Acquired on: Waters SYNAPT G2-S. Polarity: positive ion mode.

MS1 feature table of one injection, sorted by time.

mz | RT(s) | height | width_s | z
836.232 | 1189 | 7.0e2 | 14 | -
570.594 | 1189 | 4.8e2 | 16 | -
341.016 | 1190 | 5.9e2 | 43 | -
836.243 | 1190 | 4.2e2 | 17 | -
423.197 | 1195 | 5.1e2 | 10 | -
785.232 | 1197 | 4.0e2 | 33 | -
836.221 | 1198 | 4.4e2 | 9 | -
400.981 | 1202 | 3.4e2 | 5 | -
226.179 | 1203 | 4.2e2 | 9 | -
802.254 | 1203 | 3.5e2 | 9 | -
781.154 | 1206 | 8.0e2 | 14 | -
204.983 | 1208 | 3.4e2 | 32 | -
420.965 | 1211 | 4.8e2 | 37 | -
472.449 | 1213 | 4.0e2 | 21 | -
762.225 | 1213 | 3.9e2 | 10 | -
725.225 | 1213 | 3.9e2 | 10 | 1
530.527 | 1214 | 5.6e2 | 12 | -
460.478 | 1214 | 5.1e2 | 8 | -
402.407 | 1214 | 5.1e2 | 54 | -
285.041 | 1214 | 5.0e2 | 21 | -
171.148 | 1214 | 4.0e2 | 5 | -
335.340 | 1216 | 3.7e2 | 31 | -
125.025 | 1217 | 1.3e3 | 9 | -
516.541 | 1217 | 5.2e2 | 26 | -
300.023 | 1217 | 4.0e2 | 18 | -
783.145 | 1217 | 3.6e2 | 21 | -
415.034 | 1218 | 5.1e2 | 26 | -
688.188 | 1218 | 3.6e2 | 9 | -
278.953 | 1218 | 3.4e2 | 32 | -
389.395 | 1219 | 4.5e2 | 21 | -
631.111 | 1220 | 3.6e2 | 28 | 1
708.126 | 1222 | 4.8e2 | 9 | -
281.088 | 1222 | 3.9e2 | 14 | -
800.245 | 1224 | 1.5e3 | 156 | -
139.914 | 1224 | 3.9e2 | 18 | -
763.217 | 1224 | 3.6e2 | 15 | -
285.039 | 1231 | 4.0e2 | 10 | -
706.125 | 1236 | 7.1e2 | 12 | -
782.141 | 1236 | 4.2e2 | 8 | -
783.146 | 1239 | 3.5e2 | 12 | -
781.141 | 1240 | 8.5e2 | 12 | -
516.537 | 1241 | 4.7e2 | 53 | -
312.361 | 1242 | 3.5e2 | 10 | -
707.117 | 1245 | 3.8e2 | 7 | -
285.043 | 1246 | 4.3e2 | 38 | -
530.528 | 1252 | 5.0e2 | 10 | -
145.028 | 1252 | 3.5e2 | 38 | -
376.354 | 1253 | 3.6e2 | 18 | -
785.230 | 1255 | 4.4e2 | 16 | -
516.543 | 1257 | 4.7e2 | 12 | -
761.224 | 1258 | 1.3e3 | 12 | -
112.895 | 1259 | 7.3e2 | 30 | -
226.010 | 1259 | 5.8e2 | 16 | -
257.967 | 1259 | 4.0e2 | 21 | -
631.108 | 1259 | 3.6e2 | 21 | 1
389.395 | 1259 | 3.5e2 | 22 | -
801.244 | 1260 | 1.1e3 | 15 | -
570.593 | 1263 | 5.2e2 | 21 | -
241.987 | 1265 | 7.2e2 | 25 | -
522.592 | 1265 | 3.5e2 | 8 | -
516.539 | 1268 | 5.8e2 | 46 | -
613.174 | 1268 | 4.9e2 | 8 | 1
101.949 | 1268 | 3.6e2 | 10 | -
402.408 | 1273 | 4.5e2 | 43 | -
227.006 | 1273 | 3.9e2 | 11 | -
101.008 | 1276 | 5.2e2 | 37 | -
488.508 | 1276 | 3.5e2 | 26 | -
278.952 | 1280 | 3.4e2 | 36 | -
338.962 | 1281 | 3.7e2 | 7 | -
800.251 | 1283 | 1.0e3 | 7 | -
614.182 | 1284 | 4.7e2 | 21 | -
688.196 | 1285 | 9.1e2 | 18 | -
143.030 | 1287 | 1.5e3 | 73 | -
429.087 | 1288 | 4.1e2 | 5 | -
278.951 | 1290 | 4.0e2 | 11 | -
402.406 | 1292 | 4.8e2 | 14 | -
763.218 | 1292 | 4.4e2 | 25 | -
782.155 | 1292 | 3.5e2 | 17 | -
170.129 | 1292 | 3.4e2 | 23 | -
708.126 | 1293 | 4.4e2 | 16 | -
786.231 | 1295 | 3.9e2 | 21 | -
835.237 | 1296 | 1.5e3 | 116 | -
212.237 | 1297 | 4.7e2 | 9 | -
762.201 | 1298 | 4.5e2 | 7 | -
363.372 | 1300 | 3.7e2 | 13 | -
688.198 | 1301 | 8.7e2 | 25 | -
800.237 | 1301 | 6.7e2 | 4 | -
281.047 | 1301 | 6.2e2 | 7 | -
338.967 | 1301 | 4.2e2 | 9 | -
226.009 | 1303 | 3.8e2 | 16 | -
278.950 | 1304 | 3.5e2 | 9 | -
528.513 | 1305 | 4.7e2 | 10 | -
422.471 | 1305 | 4.7e2 | 6 | -
613.183 | 1308 | 6.9e2 | 9 | -
538.163 | 1309 | 5.7e2 | 23 | -
402.409 | 1309 | 5.3e2 | 18 | -
802.255 | 1311 | 3.5e2 | 22 | -
761.206 | 1312 | 7.5e2 | 12 | -
706.130 | 1316 | 8.8e2 | 44 | -
707.121 | 1316 | 6.1e2 | 14 | -
781.155 | 1318 | 6.1e2 | 11 | -
763.209 | 1319 | 3.8e2 | 8 | -
133.063 | 1321 | 5.5e2 | 6 | -
787.227 | 1322 | 3.9e2 | 9 | -
143.037 | 1325 | 4.1e2 | 6 | -
522.594 | 1326 | 3.7e2 | 9 | -
209.154 | 1327 | 4.4e2 | 4 | -
570.595 | 1328 | 5.0e2 | 63 | -
781.136 | 1328 | 4.1e2 | 7 | -
429.086 | 1329 | 3.9e2 | 6 | 1
169.133 | 1330 | 4.7e2 | 48 | -
837.238 | 1334 | 3.7e2 | 24 | -
278.952 | 1335 | 3.6e2 | 26 | -
785.229 | 1337 | 4.0e2 | 22 | -
143.041 | 1337 | 4.0e2 | 10 | -
144.032 | 1338 | 6.3e2 | 17 | -
708.123 | 1343 | 3.5e2 | 34 | -
401.215 | 1344 | 5.3e2 | 12 | -
226.180 | 1344 | 4.1e2 | 21 | -
542.564 | 1344 | 3.7e2 | 14 | -
460.477 | 1346 | 5.4e2 | 21 | -
503.105 | 1346 | 3.6e2 | 5 | -
241.988 | 1347 | 4.3e2 | 6 | -
528.515 | 1350 | 3.9e2 | 10 | -
801.234 | 1351 | 6.2e2 | 12 | -
802.243 | 1353 | 7.5e2 | 19 | 1
530.525 | 1353 | 4.4e2 | 16 | -
781.146 | 1354 | 1.0e3 | 42 | -
389.395 | 1357 | 4.7e2 | 56 | -
708.125 | 1357 | 4.4e2 | 14 | -
262.981 | 1358 | 3.7e2 | 22 | -
176.874 | 1358 | 3.7e2 | 23 | -
227.007 | 1360 | 3.5e2 | 5 | -
836.235 | 1361 | 6.5e2 | 62 | -
761.222 | 1362 | 1.4e3 | 6 | 1
143.039 | 1362 | 4.0e2 | 17 | -
800.242 | 1363 | 1.3e3 | 7 | -
242.983 | 1363 | 3.9e2 | 7 | -
542.565 | 1367 | 3.6e2 | 13 | -
802.249 | 1370 | 5.0e2 | 24 | -
837.234 | 1370 | 4.4e2 | 41 | -
366.408 | 1370 | 4.4e2 | 9 | -
836.222 | 1375 | 4.0e2 | 9 | -
763.218 | 1376 | 4.0e2 | 10 | -
705.131 | 1385 | 1.2e3 | 11 | -
312.361 | 1385 | 3.6e2 | 13 | -
159.006 | 1386 | 4.3e2 | 6 | -
278.952 | 1386 | 3.8e2 | 8 | -
133.063 | 1387 | 4.2e2 | 45 | -
762.213 | 1388 | 9.8e2 | 10 | -
631.111 | 1396 | 3.7e2 | 9 | -
785.231 | 1397 | 4.6e2 | 10 | -
781.147 | 1398 | 9.3e2 | 33 | -
460.475 | 1399 | 4.6e2 | 16 | -
139.914 | 1407 | 5.6e2 | 13 | -
688.195 | 1408 | 8.2e2 | 58 | -
802.250 | 1409 | 6.1e2 | 13 | -
488.506 | 1410 | 4.8e2 | 5 | -
726.229 | 1410 | 3.4e2 | 7 | -
528.511 | 1411 | 5.5e2 | 30 | -
782.148 | 1412 | 6.3e2 | 6 | -
389.396 | 1414 | 4.4e2 | 25 | -
762.206 | 1415 | 5.6e2 | 8 | -
522.595 | 1415 | 3.8e2 | 54 | 1
143.037 | 1415 | 3.5e2 | 14 | -
762.217 | 1417 | 1.0e3 | 14 | -
429.087 | 1418 | 3.8e2 | 33 | -
423.198 | 1421 | 4.9e2 | 63 | -
356.069 | 1422 | 3.9e2 | 19 | -
366.409 | 1423 | 4.4e2 | 21 | -
281.050 | 1424 | 8.0e2 | 63 | -
707.120 | 1425 | 4.4e2 | 5 | -
799.252 | 1428 | 1.3e3 | 13 | -
781.150 | 1428 | 7.7e2 | 13 | -
423.193 | 1434 | 4.2e2 | 10 | -
836.234 | 1435 | 7.3e2 | 74 | -
516.540 | 1437 | 5.9e2 | 18 | -
707.135 | 1437 | 3.6e2 | 11 | -
258.277 | 1439 | 3.9e2 | 24 | -
836.228 | 1441 | 5.7e2 | 9 | -
802.233 | 1441 | 3.7e2 | 18 | -
160.901 | 1442 | 3.5e2 | 19 | -
538.165 | 1448 | 4.0e2 | 18 | -
537.166 | 1449 | 5.2e2 | 10 | -
130.159 | 1450 | 3.5e2 | 27 | -
503.105 | 1451 | 3.8e2 | 12 | -
262.979 | 1455 | 4.0e2 | 23 | -
801.231 | 1456 | 7.2e2 | 12 | -
402.407 | 1456 | 6.3e2 | 52 | -
782.152 | 1459 | 4.8e2 | 7 | -
376.357 | 1469 | 3.9e2 | 6 | -
708.125 | 1475 | 4.5e2 | 5 | -
262.977 | 1475 | 4.5e2 | 13 | -
707.129 | 1479 | 6.5e2 | 13 | -
460.479 | 1479 | 4.7e2 | 8 | -
104.991 | 1480 | 3.6e2 | 9 | -
801.246 | 1482 | 1.1e3 | 19 | -
783.139 | 1483 | 4.3e2 | 9 | -
762.207 | 1486 | 8.6e2 | 7 | -
423.192 | 1486 | 4.2e2 | 9 | -
144.031 | 1492 | 5.4e2 | 31 | -
356.067 | 1493 | 4.7e2 | 9 | -
762.224 | 1495 | 4.1e2 | 5 | -
